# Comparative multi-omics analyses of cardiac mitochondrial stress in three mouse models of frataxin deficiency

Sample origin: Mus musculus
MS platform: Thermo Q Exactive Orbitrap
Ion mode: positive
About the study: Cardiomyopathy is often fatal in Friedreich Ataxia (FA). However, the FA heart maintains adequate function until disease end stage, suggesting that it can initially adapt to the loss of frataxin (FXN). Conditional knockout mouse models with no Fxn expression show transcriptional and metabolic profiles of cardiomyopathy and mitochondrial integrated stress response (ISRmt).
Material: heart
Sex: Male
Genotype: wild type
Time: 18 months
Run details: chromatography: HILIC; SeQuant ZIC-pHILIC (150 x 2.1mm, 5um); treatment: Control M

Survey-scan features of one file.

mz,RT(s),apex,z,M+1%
108.081,372,3.9e4,-,-
202.107,372,3.6e4,-,-
197.027,372,3.5e4,-,-
121.040,372,3.4e4,-,-
232.049,373,2.5e5,-,-
267.111,373,1.9e5,-,-
469.302,373,1.7e5,1,26
175.045,373,1.6e5,-,-
134.060,373,6.0e4,-,-
197.009,373,4.4e4,-,-
162.128,373,3.9e4,-,-
153.077,373,3.7e4,-,-
227.061,373,3.2e4,-,-
136.051,373,3.0e4,-,-
368.149,374,8.9e4,-,-
352.171,374,4.6e4,-,-
292.163,374,4.4e4,-,-
281.029,374,4.4e4,-,-
364.017,374,4.1e4,-,-
229.170,376,3.5e5,-,-
72.080,376,1.2e5,-,-
191.023,376,9.2e4,-,-
184.003,376,5.2e4,-,-
479.284,376,4.8e4,-,-
125.083,376,4.0e4,-,-
319.194,376,3.2e4,-,-
237.169,376,3.1e4,-,-
140.070,376,2.8e4,-,-
142.086,377,1.3e5,-,-
70.065,377,1.3e5,-,-
182.104,377,6.3e4,-,-
434.195,377,6.3e4,-,-
263.031,377,4.4e4,-,-
170.081,377,3.0e4,-,-
178.072,378,2.2e5,-,-
685.204,378,6.4e4,-,-
260.062,378,5.8e4,-,-
379.994,378,3.5e4,-,-
287.207,378,3.4e4,-,-
327.123,378,3.3e4,-,-
317.017,379,5.0e4,-,-
502.222,379,4.1e4,-,-
239.128,379,3.4e4,-,-
206.117,379,3.1e4,-,-
834.238,379,3.0e4,-,-
234.133,379,2.9e4,-,-
123.092,379,2.8e4,-,-
137.040,381,1.0e5,-,-
137.050,381,8.8e4,-,-
286.176,381,5.4e4,-,-
222.037,381,4.3e4,-,-
218.045,381,4.0e4,-,-
153.102,381,3.1e4,-,-
246.134,381,3.0e4,-,-
166.123,382,8.5e4,-,-
271.002,382,6.2e4,-,-
154.072,382,5.6e4,-,-
162.055,382,4.6e4,-,-
319.991,382,3.6e4,-,-
292.973,382,3.5e4,-,-
122.060,382,3.1e4,-,-
175.990,382,2.6e4,-,-
312.028,382,2.6e4,-,-
160.031,383,2.4e5,-,-
138.043,383,2.2e5,-,-
159.008,383,1.0e5,-,-
160.025,383,8.5e4,-,-
235.013,383,7.5e4,-,-
371.052,383,7.3e4,-,-
102.034,383,5.7e4,-,-
159.021,383,3.4e4,-,-
199.144,383,3.4e4,-,-
176.533,383,3.4e4,-,-
119.035,383,3.3e4,-,-
142.050,383,3.2e4,-,-
153.077,383,3.1e4,-,-
181.010,385,2.2e5,-,-
279.069,385,1.2e5,-,-
279.015,385,9.1e4,-,-
298.022,385,6.8e4,-,-
196.064,385,6.0e4,-,-
374.027,385,4.0e4,-,-
206.037,385,3.8e4,-,-
160.062,385,3.5e4,-,-
245.090,385,3.5e4,-,-
355.075,385,3.3e4,-,-
209.102,385,3.0e4,-,-
140.071,385,2.8e4,-,-
373.322,385,2.8e4,-,-
276.040,386,3.0e5,1,14
295.046,386,1.7e5,-,-
273.084,386,1.1e5,-,-
192.105,386,6.8e4,-,-
185.057,386,6.8e4,-,-
246.087,386,4.3e4,-,-
226.084,386,4.2e4,-,-
282.043,386,3.7e4,-,-
244.006,386,3.6e4,-,-
159.035,386,2.8e4,-,-
121.040,387,1.2e5,-,-
122.547,387,9.6e4,-,-
111.537,387,8.6e4,-,-
122.554,387,6.8e4,-,-
184.068,387,5.4e4,-,-
165.062,387,5.2e4,-,-
228.058,387,4.9e4,-,-
159.043,387,4.7e4,-,-
113.051,387,4.7e4,-,-
149.540,387,3.4e4,-,-
114.128,387,3.4e4,-,-
202.991,387,3.4e4,-,-
204.027,387,3.4e4,-,-
141.102,387,3.2e4,-,-
311.040,387,2.7e4,-,-
195.099,388,1.8e5,-,-
181.039,388,1.2e5,-,-
139.098,388,1.0e5,-,-
121.072,388,5.0e4,-,-
132.050,388,4.6e4,-,-
343.197,388,4.5e4,-,-
127.123,388,3.8e4,-,-
112.087,388,3.8e4,-,-
219.040,390,3.4e5,-,-
244.035,390,2.1e5,-,-
242.064,390,6.5e4,-,-
191.081,390,3.4e4,-,-
190.123,390,2.5e4,-,-
102.066,391,3.2e5,-,-
210.149,391,9.0e4,-,-
205.060,391,8.4e4,-,-
205.040,391,5.8e4,-,-
98.071,391,3.2e4,-,-
244.089,392,2.8e5,-,-
178.086,392,2.1e5,-,-
165.114,392,7.7e4,-,-
183.073,392,5.1e4,-,-
189.062,392,3.8e4,-,-
157.109,392,3.7e4,-,-
260.067,394,2.2e5,-,-
164.067,394,8.4e4,-,-
186.054,394,8.2e4,-,-
247.064,394,6.7e4,-,-
227.081,394,6.1e4,-,-
126.022,394,4.8e4,-,-
263.041,394,4.5e4,-,-
194.996,394,4.1e4,-,-
143.030,394,3.2e4,-,-
178.036,394,2.8e4,-,-
202.079,394,2.8e4,-,-
236.022,395,1.8e5,-,-
217.016,395,1.0e5,-,-
203.009,395,8.3e4,-,-
238.019,395,6.2e4,-,-
239.051,395,6.2e4,-,-
260.055,395,5.3e4,-,-
144.095,395,5.0e4,-,-
258.025,395,4.7e4,-,-
219.013,395,3.9e4,-,-
222.043,395,3.7e4,-,-
300.035,395,3.4e4,-,-
164.107,395,3.3e4,-,-
126.091,395,2.8e4,-,-
220.045,396,8.6e4,-,-
206.048,396,4.4e4,-,-
147.113,396,3.0e4,-,-
186.113,396,3.0e4,-,-
182.081,398,1.8e5,-,-
200.128,398,1.7e5,-,-
297.007,398,5.1e4,-,-
175.164,398,4.3e4,-,-
112.051,399,2.6e5,-,-
228.098,399,8.9e4,-,-
152.057,399,3.7e4,-,-
154.086,399,3.1e4,-,-
266.006,399,3.0e4,-,-
137.107,399,2.6e4,-,-
120.102,400,1.0e5,-,-
247.004,400,6.8e4,-,-
140.070,400,4.1e4,-,-
80.948,400,3.3e4,-,-
238.987,400,3.2e4,-,-
224.979,400,3.0e4,-,-
106.086,400,2.7e4,-,-
144.096,401,7.9e4,-,-
148.060,401,5.7e4,-,-
286.151,401,4.2e4,-,-
265.139,401,4.1e4,-,-
274.140,401,4.0e4,-,-
330.091,401,3.8e4,-,-
145.098,401,3.4e4,-,-
163.075,401,2.9e4,-,-
337.055,401,2.7e4,-,-
162.076,403,2.8e5,-,-
176.139,403,1.1e5,-,-
144.097,403,8.6e4,-,-
144.108,403,6.8e4,-,-
180.102,403,5.9e4,-,-
137.059,403,5.3e4,-,-
250.080,403,5.2e4,-,-
304.008,403,4.5e4,-,-
